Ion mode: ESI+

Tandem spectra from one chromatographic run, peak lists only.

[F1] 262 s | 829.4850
ProductMz	137.061	151.078	350.166	353.170	357.277	369.136	387.148	437.196	437.265	438.196	439.196	453.156	481.114	499.165	622.024
I	7	4	8	5	5	7	22	100	6	26	7	5	5	6	9

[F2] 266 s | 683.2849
ProductMz	137.059	151.039	151.075	152.041	152.078	165.093	173.058	189.090	192.076	203.108	204.112	205.085	206.086	233.080	234.083	259.095	281.120	307.096	311.128	312.132	313.142	327.161	328.160	329.139	339.118	341.136	357.135	358.136
I	41	23	73	5	11	5	5	20	5	62	10	16	5	100	19	5	17	6	95	28	13	61	13	10	5	5	95	27

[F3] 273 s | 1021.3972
ProductMz	137.059	138.059	151.038	151.069	152.043	177.088	203.110	204.084	205.122	259.098	297.110	325.111	325.142	337.144	340.123	351.117	359.126	391.118	483.181	497.158	498.163	527.168	689.229	869.356	870.363	871.372	1001.398	1005.403
I	12	8	100	5	6	5	10	9	14	17	6	5	8	8	8	6	8	5	10	27	7	6	5	11	6	5	5	5

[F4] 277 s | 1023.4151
ProductMz	137.061	138.058	151.040	151.075	152.044	203.108	204.111	205.122	217.123	259.094	287.126	297.114	337.141	339.161	341.177	347.128	359.122	363.117	363.153	366.149	377.144	483.179	497.160	498.168	499.175	689.233	871.359	1006.429
I	11	8	100	8	11	9	5	20	9	9	5	5	5	7	7	8	9	5	6	5	6	13	25	7	9	5	10	5

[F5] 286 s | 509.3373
ProductMz	126.092	131.086	133.063	137.061	148.054	151.039	151.076	153.056	163.075	165.091	171.081	175.078	177.092	203.108	221.119	235.078	241.123	299.133	313.146	328.191	372.811	383.247	384.255	385.256	386.262	507.322	509.335
I	4	3	3	12	4	12	6	5	9	7	7	4	5	16	8	3	5	4	3	11	4	7	100	31	3	4	12

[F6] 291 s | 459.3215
ProductMz	131.086	141.067	457.294	457.323	459.323
I	6	50	6	5	100

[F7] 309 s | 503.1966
ProductMz	156.010	157.015	219.174	220.178	221.183	328.289	374.182	501.186	501.345	503.196
I	14	5	100	15	5	4	9	5	11	13

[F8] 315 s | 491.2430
ProductMz	103.053	137.060	138.064	151.076	155.011	159.080	163.073	165.094	176.991	189.091	191.107	203.107	205.124	229.122	239.113	268.105	299.130	326.096
I	8	100	12	7	11	10	12	5	8	19	5	5	10	8	6	5	9	5

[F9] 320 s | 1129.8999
ProductMz	95.087	135.117	149.133	151.149	163.148	169.122	177.162	191.178	195.138	223.171	235.168	245.231	249.185	323.273	324.287	341.283	342.288	359.294	360.298
I	2	2	2	2	3	4	2	2	4	2	3	2	4	6	2	15	5	100	23

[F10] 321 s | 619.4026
ProductMz	125.992	267.944	269.938	287.947	289.943	290.926	291.940	329.959	331.955	333.950	351.961	352.945	353.955	373.963	391.976	393.971	395.967	413.976	415.974	455.987	457.982	475.994	477.990	478.984	540.007	541.008	558.016	619.402
I	4	3	4	4	8	5	4	4	11	4	8	3	6	3	3	22	5	13	12	19	7	23	37	3	100	8	32	79

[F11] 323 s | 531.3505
ProductMz	137.059	219.174	529.247	529.314	531.351
I	3	11	6	4	100

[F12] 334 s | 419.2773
ProductMz	137.058	277.061	293.139	321.210	337.184	339.220	340.220	357.228	358.229	419.277
I	3	2	3	9	3	11	3	4	3	100

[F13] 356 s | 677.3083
ProductMz	184.075	256.066	377.273	675.274	677.308
I	6	5	6	6	100

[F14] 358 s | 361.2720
ProductMz	95.085	98.975	159.110	168.117	177.122	186.127	189.120	198.129	200.123	294.316	358.769	361.272
I	6	33	10	8	6	6	16	19	6	10	5	100

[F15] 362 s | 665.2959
ProductMz	108.047	113.059	130.018	133.101	149.130	156.012	157.013	173.134	191.964	219.214	235.061	285.021	286.026	287.019	289.017	301.251	310.257	503.224	622.027	623.025	663.466	663.546
I	5	4	8	4	3	86	10	3	3	3	3	100	17	35	3	5	3	7	26	3	39	3

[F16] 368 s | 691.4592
ProductMz	255.214	552.533	553.535	661.418	691.460
I	4	4	4	3	100

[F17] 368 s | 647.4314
ProductMz	333.148	347.195	583.554	644.013	647.434
I	1	3	1	2	100

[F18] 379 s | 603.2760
ProductMz	91.055	106.066	107.088	118.063	119.070	132.010	132.079	134.060	135.070	136.076	148.075	150.057	150.090	165.094	168.050	180.011	182.028	184.040	191.961	198.023	199.026	200.038	201.042	327.032	328.035	329.029	410.305	411.317
I	4	5	5	15	4	6	10	7	11	8	5	13	9	4	4	6	5	6	9	53	4	94	6	100	23	54	6	4

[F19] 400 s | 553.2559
ProductMz	321.281	367.324	368.323	419.181	420.184	457.986	550.467	550.632	551.631	553.256
I	2	2	1	7	2	1	2	14	4	100

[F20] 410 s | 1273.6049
ProductMz	525.179	581.243	582.249	583.250	637.305	638.308	639.312	659.283
I	3	44	12	3	100	34	8	4

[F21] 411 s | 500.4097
ProductMz	454.405	455.409	456.414	500.410
I	69	22	4	100

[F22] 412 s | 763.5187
ProductMz	381.298	403.281	404.292	739.273	740.282	760.484	760.985	761.497	763.516
I	4	5	5	3	4	4	4	4	100

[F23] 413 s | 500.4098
ProductMz	454.406	455.408	456.412	500.409
I	90	34	5	100

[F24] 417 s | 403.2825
ProductMz	83.089	117.960	123.041	137.060	138.063	151.075	163.075	164.079	177.090	178.093	191.107	311.297	401.300	403.281
I	2	4	2	100	7	3	13	3	31	4	10	4	38	25

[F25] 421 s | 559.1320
ProductMz	93.070	184.887	209.032	223.062	225.051	226.045	227.041	269.000	283.048	301.058	301.212	302.053	355.075	356.067	357.075	358.071	557.374	557.456	559.132
I	2	4	2	3	4	2	2	2	3	4	5	3	2	5	4	2	2	2	100

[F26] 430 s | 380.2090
ProductMz	131.000	143.000	152.997	153.022	156.979	157.015	167.036	169.019	170.995	171.031	172.993	174.991	176.986	181.052	184.986	185.011	187.005	189.007	191.001	199.003	199.027	200.997	201.021	203.021	211.026	213.040	225.043	337.166
I	25	13	13	14	11	16	18	12	47	13	17	53	11	30	29	100	15	47	20	32	53	16	17	37	12	23	13	16

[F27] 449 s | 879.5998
ProductMz	140.066	142.940	184.891	423.312	679.531	713.829	877.582	879.600
I	2	1	1	1	1	1	4	100

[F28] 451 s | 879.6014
ProductMz	217.108	304.837	426.742	879.602
I	5	6	6	100

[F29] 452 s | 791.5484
ProductMz	164.920	184.075	264.845	311.293	312.298	362.305	791.548
I	1	1	1	1	1	1	100

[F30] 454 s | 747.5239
ProductMz	464.285	747.523
I	1	100
